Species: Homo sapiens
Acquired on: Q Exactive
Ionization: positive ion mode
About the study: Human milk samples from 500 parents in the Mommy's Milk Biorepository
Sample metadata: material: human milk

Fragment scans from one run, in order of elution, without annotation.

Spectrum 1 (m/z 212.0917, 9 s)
55.055   301
69.070   366
81.070   704
83.022   361
83.049   357
85.028   363
88.076   891
93.070   652
107.086   356
111.044   559
148.076   634
149.071   403
149.096   363
153.091   295
170.118   343
176.071   343
185.071   446
193.097   397
194.081   1000
195.077   300
195.102   342
212.091   451

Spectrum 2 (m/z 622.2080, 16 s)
86.097   47
104.107   382
221.019   518
222.022   29
280.092   1000
281.096   93

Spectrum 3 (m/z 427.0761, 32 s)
98.975   99
110.016   53
132.165   60
158.996   122
170.997   215
172.877   59
189.007   119
219.018   192
236.094   56
261.028   1000
262.032   76
279.039   685
280.042   73
321.050   328
378.370   70

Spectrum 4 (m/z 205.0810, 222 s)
58.953   73
73.029   125
80.050   80
80.948   149
81.034   224
84.009   68
87.044   153
90.977   209
96.078   68
116.053   186
123.080   115
126.055   88
160.076   114
187.087   115
187.096   103
188.070   165
188.091   89
205.081   1000

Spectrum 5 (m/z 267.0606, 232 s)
57.070   58
59.050   68
62.982   1000
250.178   125
267.060   562

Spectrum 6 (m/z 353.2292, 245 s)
54.007   34
65.895   38
80.948   139
82.945   53
90.977   123
91.890   62
105.124   41
151.096   59
158.964   52
178.890   47
353.230   1000
